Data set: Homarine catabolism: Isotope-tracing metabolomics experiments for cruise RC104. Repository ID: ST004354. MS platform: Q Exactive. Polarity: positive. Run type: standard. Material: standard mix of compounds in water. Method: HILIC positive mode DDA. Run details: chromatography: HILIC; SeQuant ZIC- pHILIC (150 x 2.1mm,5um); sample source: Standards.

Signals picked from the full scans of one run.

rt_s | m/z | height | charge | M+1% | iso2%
246 | 83.0558 | 1.7e4 | - | - | -
246 | 229.1989 | 1.2e4 | - | - | -
246 | 275.1750 | 1.1e4 | - | - | -
246 | 140.0106 | 1.0e4 | - | - | -
246 | 294.2059 | 9.5e3 | - | - | -
246 | 334.3099 | 7.6e3 | - | - | -
247 | 213.1465 | 1.0e4 | - | - | -
247 | 106.9718 | 9.7e3 | - | - | -
248 | 253.1473 | 1.1e4 | - | - | -
248 | 151.0865 | 1.1e4 | - | - | -
248 | 213.0944 | 1.0e4 | - | - | -
248 | 170.1287 | 9.1e3 | - | - | -
248 | 231.9678 | 7.8e3 | - | - | -
250 | 493.3265 | 1.0e4 | - | - | -
250 | 215.0885 | 9.8e3 | - | - | -
250 | 163.0327 | 9.5e3 | - | - | -
250 | 256.0586 | 8.7e3 | - | - | -
251 | 83.0660 | 1.4e4 | - | - | -
251 | 233.0711 | 1.3e4 | - | - | -
251 | 229.1910 | 9.0e3 | - | - | -
251 | 245.0953 | 7.7e3 | - | - | -
251 | 187.1262 | 7.6e3 | - | - | -
252 | 212.0326 | 1.1e4 | - | - | -
252 | 187.1440 | 7.7e3 | - | - | -
255 | 120.9724 | 1.0e4 | - | - | -
257 | 150.0773 | 1.5e4 | - | - | -
257 | 149.1170 | 9.6e3 | - | - | -
258 | 192.9444 | 8.9e3 | - | - | -
259 | 316.1879 | 1.1e4 | - | - | -
261 | 226.2103 | 7.8e3 | - | - | -
262 | 109.1014 | 8.4e3 | - | - | -
265 | 165.0685 | 2.6e4 | - | - | -
268 | 163.0751 | 7.9e3 | - | - | -
269 | 84.0579 | 3.9e4 | - | - | -
269 | 340.1475 | 1.2e4 | - | - | -
271 | 182.1175 | 3.7e4 | - | - | -
271 | 196.1331 | 9.0e3 | - | - | -
271 | 140.1069 | 8.0e3 | - | - | -
272 | 420.3313 | 8.5e3 | - | - | -
272 | 319.1690 | 8.4e3 | - | - | -
275 | 338.1439 | 9.0e3 | - | - | -
275 | 132.0556 | 8.8e3 | - | - | -
276 | 83.0560 | 2.1e4 | - | - | -
278 | 241.0679 | 1.6e4 | - | - | -
278 | 232.0883 | 1.1e4 | - | - | -
278 | 138.0427 | 8.1e3 | - | - | -
279 | 235.1613 | 1.7e4 | - | - | -
279 | 220.1694 | 1.1e4 | - | - | -
279 | 240.1705 | 9.6e3 | - | - | -
279 | 195.1225 | 9.0e3 | - | - | -
279 | 159.0284 | 8.5e3 | - | - | -
279 | 86.0799 | 7.8e3 | - | - | -
280 | 131.0702 | 1.6e4 | - | - | -
280 | 234.0970 | 1.4e4 | - | - | -
280 | 215.0888 | 1.1e4 | - | - | -
282 | 60.0580 | 8.8e3 | - | - | -
282 | 199.1691 | 8.5e3 | - | - | -
282 | 115.0868 | 7.9e3 | - | - | -
282 | 240.0336 | 7.8e3 | - | - | -
283 | 83.1008 | 8.9e3 | - | - | -
283 | 284.2944 | 7.6e3 | - | - | -
285 | 227.1539 | 8.6e3 | - | - | -
286 | 343.1358 | 1.2e4 | - | - | -
287 | 219.0349 | 1.5e4 | - | - | -
287 | 338.1804 | 1.4e4 | - | - | -
287 | 215.0880 | 1.1e4 | - | - | -
287 | 357.1150 | 1.0e4 | - | - | -
287 | 148.0392 | 8.2e3 | - | - | -
289 | 213.9097 | 4.0e4 | - | - | -
289 | 188.8572 | 1.4e4 | - | - | -
289 | 174.0841 | 1.1e4 | - | - | -
289 | 195.1225 | 1.0e4 | - | - | -
289 | 115.0949 | 9.0e3 | - | - | -
289 | 86.0799 | 8.1e3 | - | - | -
289 | 273.9681 | 8.0e3 | - | - | -
290 | 352.1597 | 1.8e4 | - | - | -
290 | 195.9593 | 1.8e4 | - | - | -
290 | 223.0963 | 1.6e4 | - | - | -
290 | 101.1076 | 1.2e4 | - | - | -
290 | 217.1067 | 1.2e4 | - | - | -
290 | 313.1429 | 1.1e4 | - | - | -
292 | 83.0657 | 2.6e4 | - | - | -
292 | 383.9707 | 1.1e4 | - | - | -
293 | 144.0653 | 3.4e4 | - | - | -
293 | 260.1505 | 1.3e4 | - | - | -
293 | 231.9661 | 1.3e4 | - | - | -
293 | 288.1049 | 1.3e4 | - | - | -
293 | 120.1020 | 8.4e3 | - | - | -
293 | 83.0469 | 7.7e3 | - | - | -
293 | 388.2069 | 7.6e3 | - | - | -
294 | 232.2188 | 2.1e4 | - | - | -
294 | 94.0529 | 1.6e4 | - | - | -
294 | 209.0519 | 1.2e4 | - | - | -
294 | 399.0279 | 1.0e4 | - | - | -
294 | 126.0775 | 8.1e3 | - | - | -
295 | 232.3404 | 2.9e4 | - | - | -
295 | 268.1036 | 1.2e4 | - | - | -
295 | 367.2152 | 1.2e4 | - | - | -
297 | 75.1004 | 3.9e4 | - | - | -
297 | 135.0537 | 2.1e4 | - | - | -
297 | 355.3677 | 1.7e4 | - | - | -
297 | 117.1024 | 1.2e4 | - | - | -
297 | 215.0886 | 9.9e3 | - | - | -
297 | 155.1178 | 9.8e3 | - | - | -
297 | 136.0389 | 8.8e3 | - | - | -
298 | 136.0316 | 3.0e4 | - | - | -
298 | 66.0345 | 1.9e4 | - | - | -
298 | 124.0437 | 1.4e4 | - | - | -
298 | 199.1803 | 1.3e4 | - | - | -
298 | 216.0961 | 1.2e4 | - | - | -
298 | 225.1959 | 1.2e4 | - | - | -
299 | 343.2951 | 3.1e4 | - | - | -
299 | 156.9905 | 1.6e4 | - | - | -
299 | 60.0579 | 1.4e4 | - | - | -
299 | 171.0650 | 1.2e4 | - | - | -
299 | 95.0494 | 1.1e4 | - | - | -
299 | 149.1170 | 1.1e4 | - | - | -
299 | 162.1111 | 9.8e3 | - | - | -
301 | 332.1851 | 1.3e4 | - | - | -
301 | 93.0218 | 1.1e4 | - | - | -
301 | 187.1263 | 1.0e4 | - | - | -
301 | 186.9438 | 8.9e3 | - | - | -
301 | 68.0501 | 7.9e3 | - | - | -
302 | 136.4721 | 3.8e4 | - | - | -
302 | 232.0889 | 2.2e4 | - | - | -
302 | 232.2209 | 1.8e4 | - | - | -
302 | 120.0387 | 1.5e4 | - | - | -
302 | 236.0730 | 1.2e4 | - | - | -
302 | 112.0507 | 1.1e4 | - | - | -
302 | 192.9442 | 9.0e3 | - | - | -
303 | 61.0403 | 3.1e4 | - | - | -
303 | 165.0701 | 2.2e4 | - | - | -
303 | 374.1930 | 1.9e4 | - | - | -
303 | 126.0549 | 1.3e4 | - | - | -
303 | 106.9718 | 1.0e4 | - | - | -
305 | 135.0539 | 2.5e4 | - | - | -
305 | 136.0392 | 1.7e4 | - | - | -
305 | 215.0886 | 1.7e4 | - | - | -
305 | 279.1587 | 1.7e4 | - | - | -
305 | 112.0871 | 1.6e4 | - | - | -
305 | 136.0832 | 1.3e4 | - | - | -
305 | 136.1734 | 1.2e4 | - | - | -
305 | 313.1430 | 1.2e4 | - | - | -
306 | 94.0403 | 2.5e4 | - | - | -
306 | 94.5471 | 2.1e4 | - | - | -
306 | 275.1749 | 1.4e4 | - | - | -
306 | 117.0660 | 1.2e4 | - | - | -
306 | 304.2841 | 1.1e4 | - | - | -
307 | 233.0710 | 3.9e4 | - | - | -
307 | 312.1120 | 2.3e4 | - | - | -
307 | 429.2601 | 1.3e4 | - | - | -
307 | 195.1227 | 1.2e4 | - | - | -
307 | 158.1537 | 1.2e4 | - | - | -
308 | 83.0560 | 2.7e4 | - | - | -
308 | 350.1471 | 1.4e4 | - | - | -
308 | 493.3265 | 1.4e4 | - | - | -
308 | 116.1071 | 1.3e4 | - | - | -
308 | 271.1158 | 1.3e4 | - | - | -
308 | 259.1689 | 1.0e4 | - | - | -
310 | 78.9562 | 2.2e4 | - | - | -
310 | 158.0810 | 1.4e4 | - | - | -
310 | 239.0100 | 1.1e4 | - | - | -
311 | 136.0794 | 2.3e4 | - | - | -
311 | 136.0867 | 2.1e4 | - | - | -
311 | 371.3262 | 1.6e4 | - | - | -
311 | 123.9408 | 1.3e4 | - | - | -
311 | 216.0662 | 1.2e4 | - | - | -
311 | 193.1334 | 1.2e4 | - | - | -
311 | 191.1105 | 1.1e4 | - | - | -
312 | 136.0848 | 1.3e4 | - | - | -
312 | 127.0866 | 1.2e4 | - | - | -
312 | 165.1385 | 1.2e4 | - | - | -
312 | 475.2967 | 1.2e4 | - | - | -
314 | 136.0326 | 4.0e4 | - | - | -
314 | 473.3956 | 2.9e4 | - | - | -
314 | 135.9136 | 2.2e4 | - | - | -
314 | 213.1464 | 1.2e4 | - | - | -
315 | 114.3817 | 2.4e4 | - | - | -
315 | 232.0891 | 1.2e4 | - | - | -
315 | 313.1752 | 1.1e4 | - | - | -
315 | 82.8656 | 1.0e4 | - | - | -
315 | 172.1224 | 8.4e3 | - | - | -
316 | 244.1902 | 1.0e4 | - | - | -
316 | 396.3580 | 1.0e4 | - | - | -
316 | 109.0763 | 1.0e4 | - | - | -
317 | 143.1541 | 1.9e4 | - | - | -
319 | 136.4730 | 3.9e4 | - | - | -
319 | 233.0715 | 1.8e4 | - | - | -
320 | 94.0404 | 2.1e4 | - | - | -
320 | 174.1123 | 1.9e4 | - | - | -
320 | 171.0650 | 1.6e4 | - | - | -
320 | 213.0941 | 1.2e4 | - | - | -
320 | 108.0576 | 8.2e3 | - | - | -
321 | 319.0542 | 1.9e4 | - | - | -
321 | 136.0217 | 1.9e4 | - | - | -
321 | 221.0254 | 1.6e4 | - | - | -
321 | 113.0587 | 8.0e3 | - | - | -
323 | 114.0433 | 2.5e4 | - | - | -
323 | 250.1175 | 1.2e4 | - | - | -
323 | 117.1024 | 9.2e3 | - | - | -
325 | 105.0450 | 3.0e4 | - | - | -
325 | 347.1354 | 1.8e4 | - | - | -
326 | 236.0989 | 9.5e3 | - | - | -
328 | 407.2647 | 2.9e4 | - | - | -
328 | 155.0926 | 2.0e4 | - | - | -
328 | 215.0889 | 1.2e4 | - | - | -
328 | 144.1382 | 1.1e4 | - | - | -
328 | 313.1429 | 9.8e3 | - | - | -
328 | 86.0717 | 8.2e3 | - | - | -
329 | 114.0443 | 3.5e4 | - | - | -
329 | 227.1538 | 1.5e4 | - | - | -
329 | 260.1503 | 8.0e3 | - | - | -
330 | 137.0513 | 2.8e4 | - | - | -
330 | 327.1481 | 2.6e4 | - | - | -
331 | 66.0344 | 1.8e4 | - | - | -
331 | 536.1648 | 1.6e4 | - | - | -
333 | 451.4001 | 3.5e4 | 1 | 33 | -
334 | 220.1695 | 3.8e4 | - | - | -
334 | 158.0299 | 3.5e4 | - | - | -
334 | 114.1307 | 2.9e4 | - | - | -
334 | 113.9527 | 1.9e4 | - | - | -
334 | 176.1432 | 1.4e4 | - | - | -
335 | 177.0745 | 2.8e4 | - | - | -
335 | 114.0507 | 1.6e4 | - | - | -
335 | 114.1796 | 1.4e4 | - | - | -
335 | 213.1464 | 1.2e4 | - | - | -
335 | 114.0114 | 9.7e3 | - | - | -
335 | 113.9794 | 9.6e3 | - | - | -
335 | 114.0821 | 9.5e3 | - | - | -
335 | 216.0954 | 9.4e3 | - | - | -
335 | 279.0933 | 9.1e3 | - | - | -
336 | 60.0581 | 1.5e4 | - | - | -
336 | 158.0963 | 1.3e4 | - | - | -
336 | 237.1958 | 9.4e3 | - | - | -
338 | 195.1226 | 1.6e4 | - | - | -
338 | 158.1539 | 1.2e4 | - | - | -
338 | 104.1073 | 1.1e4 | - | - | -
339 | 400.8870 | 8.8e3 | - | - | -
339 | 109.1014 | 8.1e3 | - | - | -
339 | 68.0501 | 7.8e3 | - | - | -
339 | 147.9836 | 7.8e3 | - | - | -
340 | 114.0863 | 1.7e4 | - | - | -
340 | 392.2870 | 7.6e3 | - | - | -
341 | 114.0449 | 2.7e4 | - | - | -
341 | 313.1753 | 1.3e4 | - | - | -
341 | 493.3264 | 1.1e4 | - | - | -
341 | 399.3578 | 8.8e3 | - | - | -
341 | 108.0577 | 8.0e3 | - | - | -
343 | 358.0902 | 9.9e3 | - | - | -
343 | 170.1286 | 9.0e3 | - | - | -
343 | 102.1281 | 8.7e3 | - | - | -
343 | 294.2060 | 7.8e3 | - | - | -
344 | 428.2750 | 1.2e4 | - | - | -
344 | 314.0913 | 1.2e4 | - | - | -
344 | 80.9484 | 1.1e4 | - | - | -
344 | 296.0452 | 9.5e3 | - | - | -
346 | 168.9847 | 1.7e4 | - | - | -
346 | 420.3314 | 9.1e3 | - | - | -
346 | 115.0949 | 9.0e3 | - | - | -
346 | 108.0684 | 8.7e3 | - | - | -
347 | 166.0862 | 9.2e3 | - | - | -
348 | 94.5465 | 2.5e4 | - | - | -
349 | 226.1800 | 1.6e4 | - | - | -
349 | 264.1591 | 8.0e3 | - | - | -
349 | 186.2216 | 7.8e3 | - | - | -
350 | 94.0529 | 1.2e4 | - | - | -
350 | 114.0026 | 1.2e4 | - | - | -
350 | 216.0954 | 1.2e4 | - | - | -
350 | 96.0641 | 8.8e3 | - | - | -
352 | 106.0528 | 2.6e4 | - | - | -
352 | 610.1834 | 8.1e3 | - | - | -
355 | 217.1058 | 3.5e4 | - | - | -
355 | 117.1024 | 1.3e4 | - | - | -
359 | 84.0579 | 3.5e4 | - | - | -
360 | 195.1226 | 9.4e3 | - | - | -
362 | 172.1524 | 9.0e3 | - | - | -
362 | 181.1626 | 8.0e3 | - | - | -
363 | 95.0495 | 8.6e3 | - | - | -
364 | 259.1690 | 8.4e3 | - | - | -
366 | 123.9408 | 1.1e4 | - | - | -
366 | 170.0784 | 1.0e4 | - | - | -
366 | 215.0882 | 9.1e3 | - | - | -
366 | 213.1384 | 7.7e3 | - | - | -
367 | 85.0482 | 1.7e4 | - | - | -
369 | 148.9933 | 1.7e4 | - | - | -
370 | 231.1337 | 2.1e4 | - | - | -
373 | 138.0549 | 8.0e3 | - | - | -
374 | 316.2843 | 8.2e3 | - | - | -
376 | 126.0662 | 1.5e4 | - | - | -
376 | 153.0505 | 7.8e3 | - | - | -
378 | 189.0732 | 8.9e3 | - | - | -
379 | 84.0578 | 3.3e4 | - | - | -
379 | 117.0660 | 2.7e4 | - | - | -
379 | 126.0548 | 9.1e3 | - | - | -
380 | 226.0669 | 2.6e4 | - | - | -
380 | 95.0494 | 9.4e3 | - | - | -
380 | 213.0934 | 8.5e3 | - | - | -
382 | 102.0665 | 3.7e4 | - | - | -
382 | 103.0586 | 3.2e4 | - | - | -
382 | 316.1880 | 1.3e4 | - | - | -
382 | 236.0727 | 1.1e4 | - | - | -
382 | 396.3945 | 7.6e3 | - | - | -
383 | 165.0620 | 2.9e4 | - | - | -
383 | 396.3579 | 8.2e3 | - | - | -
384 | 165.0133 | 1.7e4 | - | - | -
384 | 398.3737 | 1.3e4 | - | - | -
384 | 218.1973 | 1.2e4 | - | - | -
384 | 60.0580 | 1.0e4 | - | - | -
386 | 158.0811 | 1.4e4 | - | - | -
386 | 126.0547 | 1.3e4 | - | - | -
386 | 95.0859 | 1.1e4 | - | - | -
386 | 306.1809 | 9.3e3 | - | - | -
386 | 162.9767 | 8.6e3 | - | - | -
386 | 115.5572 | 7.8e3 | - | - | -
387 | 223.0387 | 3.6e4 | - | - | -
387 | 75.1004 | 3.3e4 | - | - | -
387 | 261.1207 | 2.6e4 | - | - | -
387 | 83.0659 | 1.4e4 | - | - | -
387 | 155.1177 | 9.9e3 | - | - | -
387 | 212.0738 | 8.4e3 | - | - | -
387 | 132.0655 | 8.1e3 | - | - | -
387 | 212.1644 | 8.1e3 | - | - | -
387 | 83.0469 | 8.0e3 | - | - | -
387 | 175.0082 | 7.7e3 | - | - | -
387 | 149.1170 | 7.6e3 | - | - | -
388 | 84.0579 | 4.0e4 | - | - | -
388 | 106.0528 | 3.0e4 | - | - | -
388 | 248.0877 | 2.9e4 | - | - | -
388 | 271.0161 | 2.1e4 | - | - | -
388 | 218.0789 | 1.8e4 | - | - | -
388 | 215.0884 | 1.0e4 | - | - | -
388 | 102.1281 | 9.1e3 | - | - | -
390 | 218.9740 | 3.0e4 | - | - | -
390 | 168.1229 | 1.1e4 | - | - | -
390 | 436.3416 | 1.0e4 | - | - | -
390 | 90.0554 | 9.4e3 | - | - | -
390 | 149.0637 | 9.2e3 | - | - | -
390 | 268.1540 | 8.6e3 | - | - | -
391 | 94.5460 | 2.6e4 | - | - | -
391 | 125.0710 | 1.3e4 | - | - | -
391 | 274.1217 | 8.3e3 | - | - | -
391 | 145.0970 | 8.1e3 | - | - | -
392 | 166.0643 | 3.4e4 | - | - | -
392 | 192.0241 | 2.1e4 | - | - | -
392 | 173.0111 | 2.1e4 | - | - | -
392 | 268.0664 | 2.1e4 | - | - | -
392 | 88.0398 | 1.7e4 | - | - | -
392 | 103.0393 | 1.6e4 | - | - | -
392 | 140.1069 | 1.0e4 | - | - | -
392 | 109.0762 | 8.8e3 | - | - | -
392 | 188.0916 | 8.1e3 | - | - | -
394 | 84.0578 | 3.3e4 | - | - | -
394 | 106.0502 | 1.9e4 | - | - | -
395 | 223.0388 | 4.0e4 | - | - | -
395 | 231.9803 | 1.9e4 | - | - | -
395 | 167.0371 | 1.7e4 | - | - | -
395 | 173.1284 | 1.4e4 | - | - | -
395 | 126.0546 | 1.2e4 | - | - | -
395 | 215.0892 | 1.1e4 | - | - | -
395 | 306.0258 | 1.1e4 | - | - | -
395 | 269.0979 | 1.1e4 | - | - | -
397 | 217.3076 | 3.0e4 | - | - | -
397 | 708.5107 | 8.8e3 | - | - | -
397 | 318.1544 | 8.4e3 | - | - | -
397 | 225.1956 | 8.4e3 | - | - | -
397 | 291.0495 | 8.3e3 | - | - | -
397 | 82.8655 | 7.8e3 | - | - | -
397 | 233.0660 | 7.7e3 | - | - | -
398 | 94.5463 | 3.1e4 | - | - | -
398 | 373.0352 | 1.9e4 | - | - | -
398 | 324.2166 | 1.4e4 | - | - | -
398 | 114.0552 | 1.2e4 | - | - | -
398 | 216.0962 | 1.1e4 | - | - | -
398 | 208.1809 | 9.4e3 | - | - | -
398 | 217.3104 | 8.1e3 | - | - | -
398 | 199.1691 | 7.8e3 | - | - | -
398 | 98.0604 | 7.7e3 | - | - | -
398 | 218.0873 | 7.6e3 | - | - | -
400 | 315.3003 | 1.7e4 | - | - | -
400 | 96.0641 | 7.9e3 | - | - | -
400 | 157.0971 | 7.9e3 | - | - | -
401 | 154.0862 | 1.3e4 | - | - | -
401 | 294.0430 | 8.0e3 | - | - | -
403 | 388.2073 | 3.7e4 | - | - | -
403 | 182.0123 | 1.8e4 | - | - | -
403 | 384.4024 | 1.2e4 | - | - | -
403 | 226.2106 | 1.1e4 | - | - | -
403 | 520.3547 | 1.0e4 | - | - | -
403 | 161.0920 | 9.2e3 | - | - | -
403 | 95.0492 | 8.8e3 | - | - | -
403 | 63.0641 | 8.5e3 | - | - | -
403 | 110.0603 | 7.8e3 | - | - | -
404 | 167.0372 | 3.7e4 | - | - | -
404 | 166.0348 | 2.9e4 | - | - | -
404 | 126.0547 | 9.9e3 | - | - | -
405 | 225.0718 | 1.6e4 | - | - | -
405 | 292.0457 | 1.1e4 | - | - | -
405 | 195.1224 | 8.5e3 | - | - | -
407 | 215.0889 | 1.1e4 | - | - | -
409 | 101.0601 | 2.0e4 | - | - | -
